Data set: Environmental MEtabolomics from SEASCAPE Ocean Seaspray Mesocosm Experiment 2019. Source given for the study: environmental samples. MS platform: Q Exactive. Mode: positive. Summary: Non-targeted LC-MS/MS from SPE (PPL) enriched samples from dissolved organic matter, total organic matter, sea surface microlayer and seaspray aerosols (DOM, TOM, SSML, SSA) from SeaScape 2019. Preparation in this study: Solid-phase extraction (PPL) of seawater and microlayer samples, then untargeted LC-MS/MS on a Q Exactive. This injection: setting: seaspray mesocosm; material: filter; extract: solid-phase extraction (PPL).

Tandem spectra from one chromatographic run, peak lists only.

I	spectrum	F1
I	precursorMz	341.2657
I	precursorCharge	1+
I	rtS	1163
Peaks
x=341.2652 y=10000
x=149.0228 y=55

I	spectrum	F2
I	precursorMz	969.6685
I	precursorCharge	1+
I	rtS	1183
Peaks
x=969.6683 y=10000

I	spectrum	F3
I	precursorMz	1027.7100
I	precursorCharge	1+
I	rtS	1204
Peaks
x=1027.7103 y=10000
x=628.4794 y=305
x=153.0325 y=185
x=74.9135 y=171
x=218.0497 y=171
x=888.2199 y=170

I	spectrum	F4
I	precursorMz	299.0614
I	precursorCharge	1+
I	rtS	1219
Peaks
x=109.1002 y=10000
x=159.1154 y=8848
x=281.1880 y=8593
x=253.1930 y=8521
x=117.0537 y=8510
x=95.0846 y=7717
x=147.1156 y=7695
x=145.1000 y=7380
x=211.1468 y=7230
x=271.2025 y=7141

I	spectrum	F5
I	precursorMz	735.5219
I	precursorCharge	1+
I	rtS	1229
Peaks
x=735.5220 y=10000

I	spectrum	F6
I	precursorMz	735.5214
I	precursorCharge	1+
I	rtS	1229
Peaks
x=735.5226 y=10000

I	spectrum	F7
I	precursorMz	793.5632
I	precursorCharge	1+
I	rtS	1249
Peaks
x=793.5639 y=10000

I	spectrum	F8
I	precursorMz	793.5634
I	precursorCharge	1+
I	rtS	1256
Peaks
x=793.5641 y=10000
x=227.1751 y=7085
x=340.2586 y=4622
x=199.1798 y=2925
x=341.2634 y=2445
x=228.1781 y=2091
x=86.0962 y=1475
x=200.1829 y=866
x=453.3428 y=721
x=295.2361 y=647

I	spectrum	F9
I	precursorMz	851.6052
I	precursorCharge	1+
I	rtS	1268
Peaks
x=851.6053 y=10000

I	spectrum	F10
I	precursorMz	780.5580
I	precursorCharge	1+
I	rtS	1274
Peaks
x=250.1776 y=10000
x=508.3603 y=3025
x=251.1810 y=2644
x=509.3639 y=2161
x=281.1720 y=782
x=446.3596 y=654
x=295.1877 y=481
x=447.3639 y=451

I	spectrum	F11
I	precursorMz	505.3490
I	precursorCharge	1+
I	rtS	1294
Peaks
x=505.3441 y=10000
x=154.9923 y=3125
x=178.9503 y=1197
x=379.2049 y=259
x=101.0587 y=219
x=253.1053 y=185
x=363.7802 y=170
x=213.1081 y=131

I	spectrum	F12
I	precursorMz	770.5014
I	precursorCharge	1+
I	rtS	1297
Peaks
x=228.1204 y=10000
x=422.2857 y=2084
x=295.1880 y=1805
x=533.3444 y=1732
x=261.1455 y=1492
x=466.2775 y=1017
x=195.0033 y=861
x=405.1063 y=486
x=738.4819 y=461
x=380.2418 y=428

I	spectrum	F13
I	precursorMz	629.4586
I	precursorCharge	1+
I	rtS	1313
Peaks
x=629.4601 y=10000
x=287.1462 y=1178
x=587.3627 y=700
x=545.3142 y=632
x=541.2800 y=457
x=429.2824 y=419
x=491.3347 y=411
x=336.0339 y=404
x=135.1170 y=403
x=149.0221 y=394

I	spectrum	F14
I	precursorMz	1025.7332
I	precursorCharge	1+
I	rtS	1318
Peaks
x=1025.7290 y=10000
x=573.3000 y=678
x=201.0307 y=618
x=252.7793 y=602
x=733.3380 y=587
x=676.1135 y=552
x=1003.4716 y=536
x=741.3262 y=535
x=249.0811 y=533
x=238.0732 y=531

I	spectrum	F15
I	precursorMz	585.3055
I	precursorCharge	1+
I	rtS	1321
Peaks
x=585.3060 y=10000
x=243.1199 y=2058
x=505.3473 y=854
x=457.1490 y=748
x=217.1036 y=730
x=541.2746 y=643
x=199.0929 y=533
x=171.0621 y=524
x=417.1176 y=415
x=127.0356 y=365

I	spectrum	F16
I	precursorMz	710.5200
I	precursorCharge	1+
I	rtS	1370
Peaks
x=497.2720 y=10000
x=496.2689 y=8276
x=440.2069 y=2695
x=441.2104 y=2236
x=553.3344 y=2133
x=495.2689 y=2039
x=552.3286 y=1211
x=439.2009 y=758
x=384.1432 y=725
x=269.2459 y=510

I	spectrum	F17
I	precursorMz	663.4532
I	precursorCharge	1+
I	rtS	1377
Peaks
x=495.2652 y=10000
x=439.2027 y=7471
x=383.1403 y=2627
x=551.3283 y=654

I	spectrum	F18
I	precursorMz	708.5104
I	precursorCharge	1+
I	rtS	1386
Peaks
x=495.2653 y=10000
x=439.2024 y=3425
x=551.3286 y=1819
x=383.1387 y=748

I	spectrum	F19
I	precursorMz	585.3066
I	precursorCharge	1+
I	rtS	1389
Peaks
x=585.3048 y=10000
x=243.1200 y=2666
x=505.3466 y=1093
x=217.1040 y=969
x=541.2772 y=741
x=523.2668 y=737
x=417.1190 y=374
x=62.9078 y=277
x=345.3650 y=246
x=219.2504 y=244

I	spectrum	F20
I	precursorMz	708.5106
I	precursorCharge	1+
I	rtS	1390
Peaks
x=495.2657 y=10000
x=439.2045 y=4138
x=551.3267 y=2524
x=334.9034 y=652
x=639.5205 y=642
x=627.7249 y=605
x=347.3858 y=589
x=531.8994 y=583
x=698.7967 y=572
x=90.0098 y=542

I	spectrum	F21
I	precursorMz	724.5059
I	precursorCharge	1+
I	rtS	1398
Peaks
x=511.2603 y=10000
x=439.2016 y=4663
x=495.2632 y=2922
x=567.3201 y=2349
x=493.2491 y=2147
x=455.1991 y=1896
x=383.1376 y=1472
x=549.3070 y=1233
x=389.4196 y=667
x=294.8175 y=565

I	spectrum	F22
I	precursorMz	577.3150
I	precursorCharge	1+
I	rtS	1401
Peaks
x=236.0949 y=10000
x=86.0961 y=3538
x=232.1540 y=3218
x=218.0824 y=562
x=341.2408 y=532
x=132.1007 y=521
x=208.0981 y=401

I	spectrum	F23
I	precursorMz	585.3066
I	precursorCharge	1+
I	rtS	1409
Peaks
x=585.3051 y=10000
x=243.1203 y=2856
x=523.2696 y=1152
x=505.3518 y=1033
x=541.2804 y=992
x=217.1044 y=610
x=305.8946 y=533
x=338.7513 y=436
x=65.8921 y=379
x=261.9122 y=358

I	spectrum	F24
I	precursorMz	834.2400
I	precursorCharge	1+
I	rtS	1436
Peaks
x=299.0612 y=10000
x=167.0549 y=7012
x=239.0943 y=6968
x=301.0573 y=5186
x=91.0569 y=4719
x=359.0273 y=4226
x=285.0085 y=3608
x=300.0605 y=3486
x=355.0659 y=3103
x=225.0433 y=2898

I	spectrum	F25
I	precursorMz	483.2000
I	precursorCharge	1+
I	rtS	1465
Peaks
x=198.9642 y=10000
x=242.9546 y=7764
x=371.0738 y=6909
x=355.0801 y=6631
x=311.0894 y=6479
x=483.1989 y=5576
x=224.9422 y=534
x=408.8239 y=522
x=328.2450 y=502
x=230.1171 y=480
